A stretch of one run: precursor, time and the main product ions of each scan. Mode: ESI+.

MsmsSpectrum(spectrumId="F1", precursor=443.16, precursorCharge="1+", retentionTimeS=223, ms2={409.1588: 100, 391.1436: 100, 345.1331: 87, 409.1114: 80, 363.1053: 76, 381.1144: 72, 363.1457: 68, 86.0966: 67, 391.1013: 66, 327.1227: 50, 317.1035: 48, 373.1270: 48, 317.1358: 45, 299.1278: 44, 345.0968: 44, 215.1070: 44, 217.0853: 43, 213.0911: 42, 426.1323: 42, 331.1186: 41, 229.0862: 40, 227.1068: 39, 273.1121: 39, 408.1350: 38, 335.1129: 38, 303.1230: 38, 289.1068: 38, 229.1227: 38})

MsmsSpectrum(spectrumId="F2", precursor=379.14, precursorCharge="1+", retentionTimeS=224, ms2={379.1414: 100, 361.1341: 40, 362.1203: 34, 334.1297: 28, 362.1649: 27, 315.1236: 26, 363.1527: 23, 86.0964: 23, 287.1277: 22, 333.1348: 19, 213.0908: 19, 269.1171: 19, 215.1056: 19, 241.1220: 19, 343.1213: 18, 120.0806: 18, 227.1061: 18, 344.1132: 18, 109.0647: 18, 347.1225: 17, 317.1420: 16, 316.1161: 16, 121.0648: 15, 255.1007: 15, 273.1131: 15, 225.1269: 15, 211.1117: 14, 301.1113: 14})

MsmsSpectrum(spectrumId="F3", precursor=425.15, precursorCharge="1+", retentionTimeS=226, ms2={391.1431: 100, 409.1554: 86, 373.1290: 72, 345.1334: 70, 408.1256: 70, 407.1360: 68, 327.1221: 67, 361.1300: 63, 389.1197: 61, 227.1066: 61, 363.1453: 59, 301.1070: 58, 391.1017: 54, 315.1210: 50, 390.1155: 50, 343.1188: 49, 317.1389: 48, 362.1244: 47, 363.1031: 45, 390.1581: 44, 217.0853: 42, 269.1178: 42, 285.1122: 42, 243.1018: 41, 229.0864: 41, 239.1067: 41, 189.0909: 41, 215.1071: 40})

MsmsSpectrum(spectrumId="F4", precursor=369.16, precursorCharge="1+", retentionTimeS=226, ms2={335.1124: 100, 352.1412: 85, 369.1551: 84, 353.1215: 77, 307.1181: 66, 289.1071: 60, 335.1490: 57, 189.0909: 55, 243.1009: 52, 203.1063: 50, 245.1170: 50, 334.1307: 50, 173.0963: 49, 317.1017: 49, 199.1121: 49, 215.1066: 46, 201.0909: 46, 287.1275: 46, 227.1073: 45, 261.1120: 45, 259.0945: 44, 351.1098: 43, 353.1648: 42, 317.1379: 42, 217.1220: 42, 333.1355: 42, 217.0864: 41, 171.1163: 40})

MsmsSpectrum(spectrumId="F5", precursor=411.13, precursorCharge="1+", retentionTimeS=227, ms2={377.1207: 100, 411.1274: 96, 395.1322: 96, 331.1173: 78, 359.1122: 69, 394.1566: 66, 285.1116: 53, 287.1274: 51, 349.1288: 51, 393.1140: 49, 227.1072: 44, 347.1124: 44, 376.1435: 43, 377.1608: 43, 313.1062: 40, 211.1119: 39, 375.1026: 39, 245.1159: 39, 331.1536: 39, 359.1498: 39, 273.1125: 38, 329.1025: 38, 201.0912: 37, 303.1224: 36, 217.0851: 36, 347.1500: 35, 243.1019: 35, 393.1611: 34})

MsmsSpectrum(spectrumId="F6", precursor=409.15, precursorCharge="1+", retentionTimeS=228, ms2={409.1505: 100, 392.1309: 48, 391.1421: 36, 375.1473: 33, 374.1237: 33, 345.1347: 30, 373.1309: 29, 393.1618: 26, 327.1225: 24, 239.1073: 24, 299.1276: 23, 346.1303: 22, 364.1444: 21, 329.1380: 21, 283.1319: 20, 227.1071: 19, 241.1216: 19, 347.1104: 19, 393.1184: 19, 229.1217: 18, 311.1258: 18, 347.1538: 18, 391.1015: 18, 197.0965: 18, 331.1194: 17, 159.0804: 17, 375.1066: 17, 363.1494: 17})

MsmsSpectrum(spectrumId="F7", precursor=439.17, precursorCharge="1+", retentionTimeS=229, ms2={439.1654: 100, 405.1097: 100, 422.1450: 91, 377.1200: 71, 359.1118: 70, 421.1549: 69, 404.1331: 67, 403.1466: 53, 201.0917: 52, 405.1665: 52, 387.1039: 52, 423.1217: 52, 297.1121: 45, 341.1393: 45, 95.0492: 44, 375.1444: 44, 387.1465: 44, 359.1498: 43, 213.0912: 43, 269.1180: 43, 357.1339: 42, 239.1073: 42, 241.1221: 42, 315.1224: 41, 225.1275: 41, 113.0599: 40, 394.1513: 40, 301.1077: 39})

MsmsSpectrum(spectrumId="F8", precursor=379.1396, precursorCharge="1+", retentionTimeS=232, ms2={379.1408: 100, 362.1212: 43, 361.1313: 34, 315.1227: 31, 362.1668: 25, 344.1145: 24, 316.1172: 22, 334.1328: 20, 255.1006: 19, 241.1227: 19, 185.0961: 19, 157.1013: 18, 213.0908: 18, 227.1068: 18, 343.1195: 17, 215.1068: 17, 363.1477: 17, 333.1368: 16, 201.0912: 16, 86.0966: 15, 199.1117: 15, 269.1173: 15, 299.1259: 15, 95.0492: 14, 119.0856: 14, 189.0911: 14, 297.1116: 14, 109.0649: 14})

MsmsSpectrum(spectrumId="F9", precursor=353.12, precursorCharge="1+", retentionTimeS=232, ms2={353.1234: 100, 273.1682: 92, 336.1456: 66, 336.1084: 64, 335.1145: 49, 289.1076: 44, 335.1547: 44, 319.1183: 43, 245.1166: 39, 337.1296: 38, 290.1043: 37, 307.1190: 34, 201.0908: 34, 243.1008: 33, 317.1020: 33, 187.1116: 32, 290.1401: 32, 247.0962: 32, 273.1124: 31, 173.0964: 31, 318.1361: 31, 201.1273: 30, 215.1064: 30, 261.1117: 30, 229.0867: 28, 289.1440: 28, 317.1391: 28, 308.1150: 28})

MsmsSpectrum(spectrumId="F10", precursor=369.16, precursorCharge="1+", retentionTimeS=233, ms2={335.1119: 100, 353.1240: 95, 289.1067: 70, 334.1318: 65, 352.1403: 64, 335.1495: 57, 306.1358: 56, 261.1120: 55, 307.1177: 52, 289.1428: 52, 189.0910: 52, 203.1061: 51, 305.1019: 47, 351.1462: 47, 317.1310: 45, 317.1013: 44, 173.0963: 43, 245.1171: 42, 287.1277: 41, 217.0856: 41, 157.1012: 40, 277.1080: 40, 201.0907: 40, 305.1383: 40, 353.1605: 39, 227.1072: 38, 243.1376: 38, 243.1011: 37})

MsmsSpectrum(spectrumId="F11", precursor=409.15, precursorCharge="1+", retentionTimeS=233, ms2={409.1522: 100, 391.1432: 47, 392.1313: 45, 345.1344: 33, 299.1274: 25, 373.1298: 24, 393.1622: 22, 375.1463: 22, 285.1122: 21, 375.1028: 21, 227.1070: 21, 374.1227: 21, 211.1124: 20, 173.0957: 20, 346.1293: 20, 393.1188: 19, 251.1048: 19, 364.1393: 19, 329.1385: 19, 303.1230: 19, 363.1494: 18, 331.1202: 18, 257.1186: 17, 392.1755: 17, 347.1516: 17, 327.1235: 17, 357.1333: 17, 239.1061: 16})

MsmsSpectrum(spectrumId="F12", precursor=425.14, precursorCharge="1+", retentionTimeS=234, ms2={425.1380: 100, 345.1336: 79, 391.1423: 76, 409.1540: 62, 327.1220: 59, 373.1281: 57, 389.1203: 48, 299.1273: 47, 407.1325: 47, 361.1247: 46, 363.1466: 46, 285.1123: 42, 315.1218: 42, 227.1054: 41, 408.1300: 39, 241.1223: 39, 215.1070: 38, 391.1013: 36, 283.0967: 36, 390.1568: 36, 269.1166: 35, 408.1766: 34, 379.1407: 34, 390.1120: 34, 301.1071: 33, 201.0907: 32, 229.1222: 31, 213.0910: 31})

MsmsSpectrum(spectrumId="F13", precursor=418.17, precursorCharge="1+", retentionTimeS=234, ms2={365.1240: 100, 383.1315: 86, 337.1303: 66, 401.1187: 55, 401.1690: 47, 347.1134: 46, 163.0757: 45, 187.1115: 45, 319.1184: 44, 373.1295: 42, 215.1072: 42, 323.1136: 40, 189.0913: 39, 83.0494: 38, 277.1074: 38, 203.1068: 37, 231.1023: 37, 135.0806: 37, 273.1130: 35, 217.0861: 34, 125.0597: 34, 255.1019: 34, 95.0494: 33, 173.0960: 33, 109.0649: 33, 259.0972: 33, 201.0920: 33, 291.1223: 33})

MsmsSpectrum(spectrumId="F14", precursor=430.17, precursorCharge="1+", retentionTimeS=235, ms2={395.1337: 100, 86.0965: 93, 349.1284: 92, 377.1216: 87, 331.1168: 65, 303.1220: 53, 289.1069: 52, 367.1390: 49, 335.1138: 42, 317.1018: 41, 413.1391: 39, 271.0959: 38, 229.1204: 38, 285.1125: 35, 359.1091: 35, 135.0802: 35, 215.1068: 32, 187.1116: 32, 83.0493: 31, 109.0648: 31, 377.1615: 30, 243.1020: 30, 396.1354: 30, 247.0971: 30, 261.1121: 30, 363.1078: 29, 257.1175: 29, 313.1428: 29})

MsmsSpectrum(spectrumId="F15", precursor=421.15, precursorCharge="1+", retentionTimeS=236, ms2={421.1509: 100, 403.1440: 35, 404.1285: 31, 358.1307: 21, 404.1847: 21, 86.0966: 19, 387.1490: 17, 357.1337: 17, 375.1469: 15, 386.1266: 15, 376.1450: 14, 241.1226: 14, 311.1276: 14, 339.1245: 13, 173.0960: 13, 119.0856: 12, 111.0440: 12, 135.0803: 12, 405.1619: 12, 227.1070: 12, 177.0911: 12, 95.0490: 12, 343.1220: 11, 107.0856: 11, 109.0650: 11, 147.0809: 11, 93.0699: 11, 329.1398: 11})

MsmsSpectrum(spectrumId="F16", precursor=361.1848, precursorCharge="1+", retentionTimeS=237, ms2={361.1832: 100, 215.1256: 38, 216.1289: 5, 327.1062: 3, 281.1020: 3, 344.1510: 2, 309.0965: 2, 343.1200: 2, 344.1133: 2, 263.0921: 2, 299.1111: 2, 159.0806: 2, 317.1480: 2, 343.1570: 2, 86.0966: 2, 327.1422: 1, 309.1325: 1, 189.0909: 1, 163.0757: 1, 221.0807: 1, 135.0805: 1, 151.0755: 1, 83.0492: 1, 211.1128: 1, 125.0597: 1, 143.0856: 1, 136.0759: 1, 315.1225: 1})

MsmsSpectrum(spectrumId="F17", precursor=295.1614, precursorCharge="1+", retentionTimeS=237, ms2={295.1627: 100, 278.1388: 10, 250.1066: 8, 278.1027: 8, 124.0757: 7, 277.1518: 7, 189.0907: 6, 87.0442: 6, 161.0962: 6, 117.0547: 6, 232.0965: 6, 133.1015: 5, 277.1156: 5, 203.1062: 5, 145.1013: 5, 249.1144: 5, 85.0649: 5, 231.0995: 4, 260.1275: 4, 204.1014: 4, 263.1048: 4, 234.1134: 4, 250.1457: 4, 206.1178: 4, 190.1220: 4, 175.1109: 4, 107.0856: 4, 264.1239: 4})

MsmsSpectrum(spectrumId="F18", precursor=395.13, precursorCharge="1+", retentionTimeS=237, ms2={395.1329: 100, 378.1606: 45, 377.1221: 38, 379.1390: 38, 361.1287: 36, 315.1222: 33, 333.1354: 29, 378.1195: 28, 331.1183: 27, 257.1169: 26, 271.0986: 25, 243.1020: 24, 285.1121: 24, 271.1298: 24, 349.1275: 23, 199.1116: 23, 359.1100: 22, 241.1228: 22, 377.1646: 22, 269.1173: 21, 343.1190: 20, 215.1074: 20, 313.1072: 19, 331.1560: 19, 287.1281: 19, 303.1234: 19, 229.1215: 18, 201.0914: 18})

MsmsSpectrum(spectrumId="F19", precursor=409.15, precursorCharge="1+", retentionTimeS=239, ms2={409.1504: 100, 392.1318: 46, 391.1417: 40, 345.1335: 34, 346.1321: 32, 375.1479: 31, 329.1373: 28, 374.1226: 27, 373.1280: 26, 364.1390: 26, 393.1101: 26, 393.1650: 25, 303.1223: 24, 375.0999: 24, 285.1117: 24, 363.1466: 24, 299.1262: 23, 347.1514: 22, 392.1840: 20, 197.0961: 20, 257.1161: 20, 357.1348: 20, 327.1222: 20, 109.0649: 20, 241.1231: 19, 189.0905: 18, 213.0916: 18, 255.1376: 18})

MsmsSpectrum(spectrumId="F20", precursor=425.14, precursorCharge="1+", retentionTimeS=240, ms2={425.1387: 100, 391.1418: 79, 345.1335: 55, 373.1284: 53, 409.1548: 52, 407.1324: 44, 327.1226: 44, 299.1272: 42, 227.1072: 41, 361.1288: 38, 363.1464: 37, 241.1225: 33, 315.1229: 33, 343.1181: 31, 408.1765: 30, 390.1156: 30, 317.1385: 29, 273.1116: 28, 239.1070: 28, 408.1195: 27, 173.0957: 26, 389.1189: 26, 229.1219: 25, 391.1014: 25, 285.1120: 25, 257.1152: 24, 253.1222: 24, 215.1071: 24})

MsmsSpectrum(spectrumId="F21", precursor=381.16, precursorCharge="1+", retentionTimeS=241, ms2={381.1554: 100, 364.1411: 83, 363.1487: 59, 365.1200: 49, 347.1119: 48, 317.1389: 39, 346.1318: 39, 299.1277: 38, 229.1218: 38, 345.1354: 38, 318.1360: 36, 257.1171: 35, 319.1187: 34, 243.1009: 33, 347.1501: 32, 317.1033: 32, 215.1071: 31, 363.1031: 31, 335.1133: 29, 336.1452: 28, 301.1430: 28, 349.1396: 28, 271.1307: 27, 157.1012: 26, 185.0960: 26, 199.1120: 26, 211.1119: 26, 365.1638: 25})

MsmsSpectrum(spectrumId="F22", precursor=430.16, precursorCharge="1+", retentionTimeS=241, ms2={395.1330: 100, 377.1207: 91, 349.1285: 83, 86.0965: 72, 331.1174: 67, 303.1223: 56, 367.1429: 53, 359.1092: 48, 335.1126: 46, 289.1066: 44, 285.1121: 43, 261.1119: 40, 317.1020: 39, 331.1531: 37, 287.1279: 37, 215.1055: 37, 313.1053: 36, 378.1250: 36, 227.1086: 35, 359.1509: 35, 413.1321: 35, 203.1062: 34, 173.0962: 33, 353.1229: 33, 213.0910: 33, 187.1115: 33, 243.1020: 33, 257.1177: 32})

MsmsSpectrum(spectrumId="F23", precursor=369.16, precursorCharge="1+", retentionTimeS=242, ms2={335.1119: 100, 352.1416: 79, 335.1492: 75, 353.1216: 71, 317.1386: 53, 289.1427: 50, 287.1276: 49, 307.1172: 48, 261.1122: 48, 289.1062: 48, 245.1177: 45, 353.1607: 45, 351.1484: 43, 215.1073: 43, 203.1059: 42, 334.1306: 41, 306.1356: 40, 317.1021: 39, 189.0904: 39, 173.0962: 38, 305.1066: 37, 187.1112: 36, 217.0863: 36, 201.0905: 36, 333.1340: 35, 175.1114: 35, 305.1386: 35, 231.1012: 34})

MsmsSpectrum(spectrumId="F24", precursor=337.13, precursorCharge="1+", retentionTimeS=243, ms2={337.1301: 100, 319.1219: 47, 320.1139: 45, 320.1506: 36, 321.1414: 28, 293.1503: 28, 273.1131: 26, 292.1189: 25, 203.1065: 22, 291.1250: 22, 305.1121: 21, 227.1072: 21, 124.0756: 21, 231.1002: 21, 245.1152: 21, 274.1096: 20, 229.1219: 20, 213.0912: 20, 159.1170: 20, 171.1164: 20, 319.1588: 20, 189.0902: 19, 185.0960: 19, 301.1086: 19, 145.1010: 19, 157.1015: 19, 217.1216: 18, 276.1234: 18})

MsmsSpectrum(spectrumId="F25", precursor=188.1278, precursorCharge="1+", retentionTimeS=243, ms2={170.1176: 100, 125.0961: 48, 107.0856: 36, 135.0804: 27, 97.1012: 27, 153.0910: 24, 114.0914: 20, 142.1227: 19, 83.0857: 18, 171.1208: 16, 124.1121: 14, 111.0805: 13, 118.0863: 10, 79.0545: 10, 152.1070: 9, 93.0700: 8, 126.0994: 6, 171.1018: 6, 128.1069: 5, 109.1014: 4, 108.0889: 4, 81.0702: 3, 86.0600: 3, 156.1021: 3, 136.0838: 3, 100.1120: 3, 161.0961: 3, 154.0943: 3})

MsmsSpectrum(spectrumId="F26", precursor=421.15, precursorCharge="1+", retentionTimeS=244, ms2={421.1497: 100, 403.1388: 34, 363.1992: 34, 404.1306: 26, 357.1343: 21, 86.0966: 19, 404.1860: 16, 358.1304: 16, 173.0963: 15, 311.1281: 14, 109.0648: 14, 375.1458: 13, 339.1233: 13, 376.1435: 13, 359.1516: 12, 253.1221: 12, 119.0854: 12, 265.1212: 12, 329.1407: 12, 405.1592: 11, 267.1372: 11, 269.1173: 11, 211.1117: 11, 297.1131: 11, 83.0493: 11, 223.1132: 11, 239.1060: 11, 385.1313: 10})

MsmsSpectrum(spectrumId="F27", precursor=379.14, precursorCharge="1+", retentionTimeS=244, ms2={379.1394: 100, 187.1084: 39, 361.1295: 33, 362.1662: 28, 362.1203: 28, 315.1230: 26, 271.1324: 21, 86.0966: 21, 343.1189: 20, 347.1228: 18, 333.1357: 18, 269.1172: 18, 363.1470: 17, 215.1061: 17, 120.0809: 17, 227.1067: 16, 316.1218: 16, 344.1129: 15, 287.1285: 15, 259.0952: 15, 334.1290: 15, 109.0648: 14, 273.1107: 14, 157.1010: 14, 361.1761: 14, 225.1281: 13, 288.1217: 13, 317.1414: 13})

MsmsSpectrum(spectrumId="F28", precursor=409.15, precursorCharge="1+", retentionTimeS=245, ms2={409.1504: 100, 392.1316: 42, 345.1346: 37, 391.1417: 36, 375.1453: 32, 373.1281: 30, 393.1599: 30, 329.1392: 26, 346.1302: 26, 285.1124: 25, 392.1811: 23, 299.1278: 23, 239.1082: 22, 327.1227: 21, 229.1216: 21, 347.1516: 21, 363.1475: 21, 257.1164: 20, 227.1080: 20, 364.1424: 19, 357.1327: 19, 301.1437: 19, 271.1325: 19, 213.0912: 18, 374.1208: 17, 199.1115: 17, 311.1267: 17, 375.1037: 17})

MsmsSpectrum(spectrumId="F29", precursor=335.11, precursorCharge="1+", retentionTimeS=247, ms2={335.1129: 100, 318.1351: 66, 303.1332: 57, 317.1449: 53, 125.0595: 37, 142.0865: 35, 290.1386: 34, 271.1335: 33, 318.0981: 33, 157.1014: 33, 272.1303: 32, 317.1046: 31, 289.1440: 31, 173.0956: 28, 229.1222: 28, 290.1046: 25, 243.1001: 25, 97.0648: 25, 145.1012: 25, 159.0806: 24, 187.1120: 24, 271.1001: 24, 123.0804: 23, 300.1252: 23, 86.0965: 23, 120.0808: 23, 243.1383: 22, 203.1069: 22})

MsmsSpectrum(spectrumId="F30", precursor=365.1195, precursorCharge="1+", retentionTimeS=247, ms2={365.1230: 100, 348.1457: 41, 347.1546: 32, 349.1293: 30, 347.1120: 30, 301.1433: 27, 301.1078: 23, 273.1136: 23, 329.1394: 23, 215.1070: 22, 333.1441: 22, 227.1068: 21, 157.1011: 21, 348.1085: 20, 302.1405: 20, 213.0909: 20, 257.1174: 19, 173.0954: 19, 320.1534: 19, 330.1371: 19, 199.1121: 18, 201.0902: 18, 245.1161: 18, 171.1170: 17, 185.0963: 17, 187.1115: 16, 86.0967: 16, 319.1148: 16})

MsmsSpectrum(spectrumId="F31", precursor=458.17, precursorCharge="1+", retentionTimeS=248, ms2={86.0966: 100, 377.1206: 82, 423.1208: 76, 405.1099: 60, 395.1325: 57, 447.3490: 50, 423.1712: 42, 405.1642: 42, 331.1180: 41, 359.1532: 40, 136.0757: 40, 441.1345: 38, 349.1287: 37, 359.1119: 37, 95.0491: 37, 111.0442: 36, 109.0651: 36, 273.1123: 35, 377.1613: 35, 257.1169: 32, 139.0752: 32, 287.1275: 32, 345.1347: 31, 345.0960: 31, 189.0914: 30, 363.1079: 30, 317.1019: 30, 299.1277: 30})

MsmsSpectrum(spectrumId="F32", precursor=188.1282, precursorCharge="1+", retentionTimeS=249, ms2={114.0914: 100, 170.1176: 97, 118.0862: 70, 125.0961: 53, 107.0856: 36, 153.0910: 31, 135.0804: 27, 97.1013: 25, 111.0805: 22, 83.0856: 20, 128.1070: 20, 142.1227: 20, 171.1207: 14, 124.1120: 13, 156.1020: 12, 171.1018: 11, 93.0699: 9, 115.0947: 9, 79.0544: 9, 152.1071: 9, 126.0993: 6, 101.0596: 5, 161.0960: 5, 188.1282: 4, 143.0857: 4, 154.0944: 4, 108.0890: 4, 109.1013: 4})

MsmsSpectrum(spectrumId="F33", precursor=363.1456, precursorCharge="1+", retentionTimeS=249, ms2={363.1485: 100, 345.1400: 33, 346.1278: 29, 299.1291: 23, 346.1711: 21, 317.1417: 18, 318.1351: 16, 123.0807: 15, 227.1069: 15, 300.1253: 14, 271.1334: 13, 331.1298: 13, 173.0960: 13, 159.0806: 12, 185.0964: 12, 109.0651: 12, 120.0810: 12, 119.0859: 12, 83.0495: 11, 157.1016: 11, 215.1076: 11, 171.1170: 11, 239.1072: 11, 183.1168: 11, 257.1184: 10, 281.1179: 10, 253.1231: 10, 105.0700: 10})

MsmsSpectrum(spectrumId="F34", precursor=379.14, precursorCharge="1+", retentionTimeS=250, ms2={379.1394: 100, 361.1316: 27, 362.1658: 25, 362.1193: 25, 315.1232: 24, 363.1459: 21, 269.1172: 20, 334.1270: 20, 333.1352: 19, 227.1068: 18, 271.1319: 17, 255.1005: 16, 316.1199: 16, 297.1118: 16, 287.1287: 16, 317.1414: 15, 86.0966: 15, 347.1219: 15, 345.1343: 15, 173.0958: 14, 157.1010: 14, 229.1223: 14, 159.1168: 13, 243.1372: 13, 344.1221: 13, 213.0909: 13, 343.1206: 13, 201.0912: 13})

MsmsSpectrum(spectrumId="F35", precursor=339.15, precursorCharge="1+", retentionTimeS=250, ms2={339.1455: 100, 322.1292: 76, 321.1365: 51, 275.1281: 50, 166.0864: 40, 276.1254: 37, 294.1343: 37, 323.1107: 36, 187.1119: 34, 305.1386: 34, 215.1065: 33, 229.1224: 31, 145.1014: 31, 173.0954: 30, 303.1229: 30, 203.1067: 29, 323.1498: 29, 305.1005: 29, 233.1156: 29, 307.1281: 28, 275.0921: 28, 257.1169: 27, 308.1127: 27, 157.1009: 27, 322.1665: 26, 304.1202: 26, 159.0803: 26, 133.1012: 26})

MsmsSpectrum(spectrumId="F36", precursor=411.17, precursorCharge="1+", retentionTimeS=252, ms2={377.1233: 100, 411.1705: 93, 331.1173: 72, 349.1288: 67, 395.1286: 61, 377.1618: 54, 359.1109: 54, 394.1515: 52, 331.1539: 44, 257.1171: 43, 375.1480: 41, 359.1491: 41, 313.1436: 41, 269.1171: 41, 201.0908: 41, 215.1071: 40, 213.0911: 39, 395.1723: 39, 313.1063: 39, 227.1072: 38, 287.1279: 37, 348.1507: 37, 243.1010: 37, 285.1120: 37, 303.1220: 36, 347.1526: 36, 347.1105: 35, 241.1227: 34})

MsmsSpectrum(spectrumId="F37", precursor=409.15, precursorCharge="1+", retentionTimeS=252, ms2={409.1497: 100, 391.1412: 61, 392.1291: 49, 345.1342: 38, 241.1224: 35, 375.1464: 34, 373.1269: 33, 393.1595: 32, 329.1385: 31, 347.1510: 26, 285.1123: 24, 257.1161: 24, 317.1392: 23, 357.1342: 23, 283.1323: 23, 227.1071: 22, 392.1839: 22, 199.1121: 22, 374.1249: 22, 364.1406: 22, 327.1219: 21, 299.1275: 21, 183.1170: 21, 346.1282: 20, 271.0978: 20, 215.1085: 20, 225.1277: 20, 271.1299: 20})

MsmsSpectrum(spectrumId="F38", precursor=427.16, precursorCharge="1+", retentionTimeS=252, ms2={393.1558: 100, 375.1467: 91, 393.1162: 89, 347.1488: 74, 365.1227: 72, 411.1287: 65, 329.1382: 65, 347.1112: 56, 257.1171: 54, 301.1425: 54, 301.1069: 51, 411.1675: 49, 392.1371: 43, 375.1006: 43, 303.1221: 42, 109.0648: 42, 283.1324: 42, 285.1113: 41, 410.1445: 39, 357.1339: 38, 346.1320: 37, 175.0754: 37, 333.1325: 37, 273.1118: 37, 319.1185: 36, 363.1465: 36, 215.1066: 36, 269.1171: 35})

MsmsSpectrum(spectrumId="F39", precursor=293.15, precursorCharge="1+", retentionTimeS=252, ms2={293.1483: 100, 248.1280: 62, 276.1230: 50, 275.1369: 35, 258.1119: 20, 230.1167: 20, 277.1540: 19, 124.0756: 18, 220.1327: 17, 234.1120: 17, 229.1220: 14, 138.0912: 14, 262.1046: 14, 150.0916: 14, 261.1248: 14, 187.1114: 14, 145.1014: 14, 159.1169: 13, 188.1053: 13, 232.1343: 13, 249.1315: 13, 136.0755: 13, 173.0957: 12, 247.1356: 12, 204.1386: 12, 276.0865: 11, 159.0807: 11, 177.0911: 10})

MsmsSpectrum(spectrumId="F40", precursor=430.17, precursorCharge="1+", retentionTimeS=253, ms2={395.1299: 100, 86.0966: 93, 377.1195: 89, 349.1285: 88, 331.1175: 82, 335.1134: 55, 317.1019: 52, 413.1374: 47, 396.1353: 47, 367.1402: 46, 303.1225: 41, 377.1601: 41, 285.1118: 37, 289.1069: 37, 103.0755: 36, 215.1058: 35, 159.0803: 35, 109.0649: 33, 133.0859: 33, 243.1027: 33, 117.0545: 33, 271.0963: 32, 331.1537: 32, 89.0598: 32, 359.1499: 31, 173.0959: 31, 349.1655: 30, 189.0908: 30})

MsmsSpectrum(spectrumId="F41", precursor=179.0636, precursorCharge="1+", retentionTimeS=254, ms2={179.0637: 100, 164.0403: 6, 121.0648: 3, 136.0214: 3, 138.0912: 1, 105.0335: 1, 165.0438: 1, 133.1013: 1})

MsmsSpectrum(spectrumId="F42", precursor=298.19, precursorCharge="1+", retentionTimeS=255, ms2={117.0546: 100, 103.0754: 40, 147.1014: 17, 161.0810: 7, 118.0579: 7, 235.0964: 5, 263.1262: 4, 89.0598: 4, 281.1586: 4, 116.0708: 4, 281.1022: 3, 147.0813: 3, 175.0755: 3, 119.0855: 3, 263.0921: 3, 104.0786: 3, 109.0651: 3, 193.0854: 3, 135.0802: 3, 282.1341: 3, 95.0494: 3, 217.1232: 2, 280.1188: 2, 189.0908: 2, 95.0856: 2, 207.1006: 2, 177.0910: 2, 175.1118: 2})

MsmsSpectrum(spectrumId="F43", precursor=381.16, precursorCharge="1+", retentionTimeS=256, ms2={381.1555: 100, 364.1399: 78, 317.1386: 58, 363.1472: 54, 301.1429: 46, 229.1227: 43, 347.1497: 41, 345.1343: 40, 319.1173: 40, 299.1274: 40, 347.1133: 40, 365.1193: 38, 365.1635: 37, 215.1065: 37, 271.1325: 35, 257.1166: 34, 318.1360: 33, 185.0965: 30, 199.1121: 29, 201.0912: 29, 187.1111: 29, 173.0960: 29, 346.1314: 29, 109.0649: 29, 301.1068: 29, 317.1024: 28, 363.1041: 28, 243.1017: 28})

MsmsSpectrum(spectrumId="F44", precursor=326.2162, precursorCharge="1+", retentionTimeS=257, ms2={326.2164: 100, 291.1223: 92, 309.1335: 76, 89.0598: 76, 117.0545: 74, 245.1170: 72, 263.1275: 71, 99.0442: 57, 263.0899: 55, 189.0912: 53, 203.1069: 49, 308.1132: 48, 163.0751: 43, 217.1224: 42, 309.0958: 40, 310.1290: 38, 217.0857: 37, 161.0962: 37, 273.1116: 37, 159.0804: 36, 147.0806: 36, 135.0802: 36, 249.1104: 35, 159.1168: 35, 147.1012: 35, 231.1019: 34, 175.1118: 34, 109.0646: 33})

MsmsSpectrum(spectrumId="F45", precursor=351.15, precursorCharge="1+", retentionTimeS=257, ms2={351.1454: 100, 334.1302: 52, 333.1373: 45, 287.1276: 40, 303.1331: 40, 306.1351: 30, 315.1229: 28, 288.1250: 26, 227.1068: 25, 157.1014: 24, 319.1280: 24, 335.1534: 23, 199.1117: 22, 185.0965: 22, 245.1154: 21, 305.1394: 21, 334.1670: 21, 317.1392: 20, 259.1307: 19, 217.1221: 19, 171.1168: 19, 173.0964: 19, 241.1221: 19, 291.1273: 18, 187.1122: 17, 203.1065: 17, 109.0648: 17, 201.0902: 17})

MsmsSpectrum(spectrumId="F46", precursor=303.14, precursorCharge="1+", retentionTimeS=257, ms2={303.1405: 100, 86.0964: 1, 269.1013: 1, 286.1084: 1, 145.1012: 1, 135.0804: 1, 95.0493: 1, 161.0962: 1, 165.0907: 1, 151.0754: 1, 109.0649: 1, 215.1072: 1, 93.0702: 1, 285.1180: 1, 244.0717: 1, 113.0597: 1, 171.1163: 1, 137.0599: 1, 169.1009: 1, 271.1090: 1, 123.0806: 1, 286.1446: 1, 144.1214: 1, 163.0757: 1, 121.0647: 1, 157.1012: 1, 181.0856: 1, 285.1513: 1})

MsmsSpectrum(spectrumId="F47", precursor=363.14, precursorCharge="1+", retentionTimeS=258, ms2={346.1310: 100, 345.1382: 82, 171.1163: 58, 317.1398: 56, 318.1361: 54, 299.1281: 53, 346.1681: 52, 199.1127: 52, 271.1310: 52, 100.0758: 51, 331.1308: 51, 107.0857: 50, 211.1115: 50, 332.1117: 47, 229.1217: 45, 157.1012: 45, 300.1256: 45, 253.1213: 44, 119.0856: 43, 327.1250: 41, 178.1340: 40, 169.1012: 39, 203.1063: 37, 145.1010: 37, 185.0962: 37, 95.0490: 36, 347.1577: 36, 109.0649: 35})

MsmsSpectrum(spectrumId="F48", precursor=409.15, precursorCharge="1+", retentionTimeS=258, ms2={409.1491: 100, 391.1403: 42, 375.1468: 40, 393.1598: 38, 392.1296: 36, 345.1346: 36, 329.1389: 29, 299.1280: 25, 347.1523: 25, 373.1259: 24, 327.1224: 24, 241.1227: 22, 283.1323: 22, 257.1179: 22, 215.1074: 22, 392.1827: 21, 199.1120: 21, 364.1414: 21, 227.1071: 20, 239.1078: 20, 346.1282: 20, 301.1443: 19, 183.1166: 19, 271.1311: 19, 213.0912: 19, 109.0647: 19, 363.1456: 18, 285.1152: 18})

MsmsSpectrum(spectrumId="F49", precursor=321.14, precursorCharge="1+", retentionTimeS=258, ms2={321.1362: 100, 304.1185: 43, 303.1284: 32, 277.1545: 32, 257.1165: 23, 275.1303: 22, 304.1557: 21, 215.1061: 21, 229.1219: 20, 299.0462: 19, 201.0915: 18, 145.1006: 18, 157.1012: 17, 276.1250: 16, 119.0857: 16, 171.1165: 15, 187.1109: 15, 187.0754: 15, 290.1015: 15, 232.1338: 14, 143.0853: 14, 289.1166: 14, 262.1079: 14, 258.1140: 14, 173.0961: 14, 244.0968: 13, 233.1175: 13, 105.0700: 13})

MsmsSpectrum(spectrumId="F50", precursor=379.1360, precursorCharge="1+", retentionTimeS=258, ms2={379.1387: 100, 361.1307: 32, 362.1649: 28, 362.1213: 26, 333.1337: 21, 315.1236: 20, 303.1342: 18, 227.1070: 17, 363.1476: 17, 287.1282: 17, 344.1544: 16, 271.1325: 16, 317.1396: 16, 316.1219: 15, 345.1317: 14, 361.1747: 14, 241.1229: 14, 343.1181: 14, 157.1010: 13, 343.1525: 13, 334.1306: 13, 215.1070: 13, 269.1187: 13, 86.0965: 13, 201.0906: 12, 316.1574: 12, 213.0912: 12, 319.1196: 11})

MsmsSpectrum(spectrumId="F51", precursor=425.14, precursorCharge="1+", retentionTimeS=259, ms2={391.1401: 100, 345.1335: 83, 425.1364: 79, 373.1283: 59, 409.1500: 55, 407.1321: 52, 363.1443: 52, 257.1178: 44, 315.1221: 42, 361.1276: 42, 301.1429: 41, 299.1274: 40, 255.0999: 39, 408.1741: 37, 327.1228: 35, 215.1067: 34, 283.1324: 34, 241.1225: 33, 301.1076: 33, 227.1072: 33, 229.1223: 32, 231.1024: 32, 317.1393: 31, 389.1206: 31, 269.1174: 31, 109.0646: 31, 285.1113: 30, 362.1232: 29})

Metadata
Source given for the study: environmental samples
MS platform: Q Exactive
Preparation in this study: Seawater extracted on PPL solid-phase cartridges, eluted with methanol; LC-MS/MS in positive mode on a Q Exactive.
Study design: Non-targeted LC-MS/MS of solid-phase (PPL) extracted dissolved organic matter from marine water sampled in a bay. The runs are samples of different extraction volumes plus many blanks; no treatment comparison is designed.
Material: seawater dissolved organic matter
Method: positive mode
Extract: PPL solid-phase extraction
Study: Marine DOM Hawaii K-Bay Survey
MassIVE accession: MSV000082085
